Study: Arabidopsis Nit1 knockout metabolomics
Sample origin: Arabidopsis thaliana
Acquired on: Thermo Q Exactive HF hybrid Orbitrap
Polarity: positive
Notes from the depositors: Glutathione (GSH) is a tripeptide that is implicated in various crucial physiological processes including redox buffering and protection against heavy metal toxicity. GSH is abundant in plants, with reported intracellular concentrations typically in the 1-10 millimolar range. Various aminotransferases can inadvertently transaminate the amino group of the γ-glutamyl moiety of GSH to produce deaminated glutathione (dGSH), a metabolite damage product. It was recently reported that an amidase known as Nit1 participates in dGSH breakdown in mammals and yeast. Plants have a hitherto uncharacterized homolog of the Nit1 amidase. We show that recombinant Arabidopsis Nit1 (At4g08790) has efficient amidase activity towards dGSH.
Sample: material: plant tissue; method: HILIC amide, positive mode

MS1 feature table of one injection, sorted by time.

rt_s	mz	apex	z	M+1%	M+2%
315	117.057	1.6e6	-	-	-
315	73.065	1.6e6	1	8	-
315	145.050	1.0e6	1	7	-
315	85.029	8.6e5	-	-	-
315	127.039	6.5e5	-	-	-
315	166.073	6.1e5	-	-	-
315	97.029	6.1e5	-	-	-
316	118.065	2.2e6	-	-	-
316	205.043	3.3e6	1	8	5
316	479.080	3.1e6	1	22	7
316	117.057	2.9e6	1	8	-
316	153.128	2.5e6	1	12	-
316	470.145	2.2e6	1	21	-
316	558.191	2.0e6	1	31	6
316	513.133	1.9e6	1	19	8
316	177.048	1.8e6	1	13	3
316	319.145	1.6e6	1	17	-
316	505.182	1.4e6	1	26	-
316	381.112	1.2e6	1	20	-
316	147.055	1.0e6	-	-	-
316	368.228	9.5e5	1	20	-
316	189.048	9.5e5	-	-	-
316	145.053	8.3e5	1	9	-
316	99.779	7.6e5	-	-	-
316	219.059	6.7e5	-	-	-
316	508.154	6.3e5	1	26	-
317	448.182	3.5e6	1	22	5
317	518.325	3.4e6	1	30	-
317	269.102	2.6e6	1	15	-
317	458.239	1.5e6	1	33	-
317	85.132	2.4e6	-	-	-
317	259.124	8.8e5	1	18	-
318	324.148	3.0e6	1	17	-
318	421.131	7.7e5	1	12	-
318	489.262	1.4e6	1	30	-
319	88.076	3.6e6	-	-	-
319	507.273	2.9e6	1	25	-
320	208.083	3.4e6	1	7	8
320	370.136	2.9e6	1	16	8
320	68.130	1.2e6	-	-	-
320	110.097	5.4e5	-	-	-
320	130.050	3.1e6	-	-	-
320	254.085	2.7e6	1	12	-
320	416.138	2.4e6	1	18	-
320	132.048	1.8e6	-	-	-
320	66.116	1.2e6	-	-	-
320	538.165	1.0e6	1	30	-
320	83.061	8.9e5	-	-	-
320	84.126	7.7e5	-	-	-
321	146.083	1.9e6	-	-	-
321	88.051	8.8e5	-	-	-
321	104.107	3.6e6	-	-	-
321	520.341	2.8e6	1	25	-
321	464.213	1.1e6	1	21	-
321	367.080	9.8e5	1	17	5
322	485.143	8.4e5	1	23	-
322	170.140	6.9e5	-	-	-
322	366.128	6.5e5	1	23	-
322	469.169	6.0e5	1	19	-
322	496.341	2.9e6	1	25	3
322	88.051	1.8e6	-	-	-
322	127.073	9.7e5	-	-	-
323	254.070	5.9e5	-	-	-
323	507.273	2.3e6	1	28	-
323	298.150	1.9e6	1	12	-
323	489.262	1.0e6	1	27	-
323	101.060	5.9e5	-	-	-
324	303.106	2.8e6	1	13	-
324	518.325	2.6e6	1	29	-
324	319.080	1.3e6	1	10	7
324	81.045	6.4e5	-	-	-
324	277.104	6.0e5	-	-	-
324	134.081	3.1e6	1	6	-
324	99.055	1.5e6	-	-	-
324	127.123	1.2e6	-	-	-
325	310.148	2.5e6	1	20	6
325	220.108	1.3e6	1	12	-
325	528.181	9.9e5	1	30	-
325	366.128	8.2e5	-	-	-
326	191.049	1.9e6	1	6	3
326	376.161	8.0e5	1	17	-
326	305.117	7.9e5	1	15	-
326	90.092	5.9e5	-	-	-
326	129.102	2.2e6	-	-	-
326	275.111	9.4e5	-	-	-
327	127.123	2.3e6	-	-	-
327	357.104	2.2e6	-	-	-
327	366.178	1.4e6	1	17	-
327	807.346	1.2e6	1	41	15
327	214.080	7.1e5	-	-	-
327	402.122	2.6e6	1	18	-
327	118.032	2.5e6	1	4	2
327	240.069	2.0e6	1	13	-
327	390.213	8.6e5	-	-	-
328	179.110	5.0e6	1	9	4
328	118.065	2.6e6	1	10	47
328	270.155	2.2e6	1	10	-
328	103.054	1.5e6	1	10	-
328	253.129	1.4e6	1	11	-
328	126.066	1.4e6	-	-	-
328	234.124	1.2e6	-	-	-
328	93.070	5.8e5	-	-	-
328	279.120	2.0e6	-	-	-
328	341.163	1.9e6	1	17	-
328	556.240	9.0e5	1	25	-
328	552.208	8.8e5	1	34	-
328	531.129	8.3e5	1	32	-
328	72.081	6.2e5	-	-	-
329	414.162	6.0e5	-	-	-
329	460.145	5.9e5	-	-	-
329	397.165	5.7e5	-	-	-
329	458.239	7.3e5	-	-	-
330	307.177	3.0e6	1	14	-
330	96.081	2.2e6	-	-	-
330	130.065	1.7e6	1	11	-
330	441.100	7.3e5	-	-	-
330	146.064	4.9e6	1	7	-
330	176.056	4.6e6	1	7	-
330	321.109	3.1e6	1	20	-
330	453.104	2.2e6	1	16	15
330	436.077	8.8e5	-	-	-
330	229.107	6.6e5	-	-	-
331	84.081	2.4e6	-	-	-
331	378.102	7.3e5	-	-	-
331	145.050	6.4e5	-	-	-
331	214.102	5.9e5	-	-	-
332	148.079	4.8e6	-	-	-
332	175.039	4.2e6	1	11	-
332	147.044	3.4e6	1	8	-
332	89.526	3.3e6	-	-	-
332	158.081	3.1e6	-	-	-
332	340.079	3.0e6	-	-	-
332	74.071	3.0e6	-	-	-
332	89.528	2.3e6	-	-	-
332	91.054	2.2e6	1	5	-
332	119.049	2.0e6	1	10	-
332	310.132	1.6e6	-	-	-
332	191.143	1.3e6	1	9	-
332	395.131	1.3e6	1	18	-
332	263.089	5.7e5	-	-	-
332	372.129	5.7e5	-	-	-
332	434.203	5.7e5	-	-	-
332	339.072	5.5e5	-	-	-
332	385.125	4.9e6	1	17	-
332	647.272	1.9e6	1	38	-
332	225.076	5.5e5	-	-	-
333	74.071	4.8e6	-	-	-
333	84.081	3.2e6	1	7	-
333	406.171	1.6e6	1	21	-
333	467.203	5.7e5	1	19	-
333	466.293	5.4e5	1	23	-
333	703.149	4.7e6	1	37	9
333	719.123	3.7e6	1	31	13
333	488.141	9.8e5	-	-	-
333	428.156	7.7e5	-	-	-
333	427.101	7.3e5	-	-	-
333	411.127	7.1e5	-	-	-
333	440.131	6.4e5	-	-	-
334	178.050	6.3e5	-	-	-
334	156.113	4.3e6	-	-	-
334	235.100	9.3e5	-	-	-
336	130.098	2.5e6	1	6	8
337	127.123	3.1e6	-	-	-
337	287.111	3.2e6	1	10	-
337	129.102	2.6e6	-	-	-
337	303.085	1.7e6	1	10	-
337	229.107	9.9e5	1	8	-
337	69.290	8.8e5	-	-	-
337	373.148	6.8e5	-	-	-
337	145.050	6.8e5	-	-	-
337	389.121	5.9e5	-	-	-
337	627.191	5.8e5	1	26	-
337	69.291	5.4e5	-	-	-
337	368.192	2.5e6	1	19	-
338	102.128	2.6e6	-	-	-
338	141.001	2.0e6	-	-	-
338	77.039	6.2e5	-	-	-
339	190.098	1.9e6	1	10	-
339	556.240	1.6e6	1	28	-
339	561.195	6.5e5	1	31	-
339	577.169	5.8e5	1	29	22
339	92.037	8.1e5	-	-	-
339	379.143	7.4e5	1	22	-
339	584.235	5.4e5	1	26	-
340	268.104	7.9e5	-	-	-
340	219.153	7.5e5	-	-	-
340	430.157	6.7e5	1	21	10
341	223.094	1.0e6	-	-	-
341	466.294	3.6e6	1	25	-
341	495.163	1.3e6	-	-	-
341	479.190	9.8e5	1	28	-
341	115.087	7.7e5	-	-	-
341	511.159	6.9e5	-	-	-
342	111.092	9.0e5	-	-	-
342	191.143	8.3e5	1	16	-
342	388.161	7.8e5	1	21	-
342	490.229	6.0e5	1	24	-
342	527.138	5.7e5	-	-	-
342	208.064	6.2e5	-	-	-
343	158.081	2.9e6	-	-	-
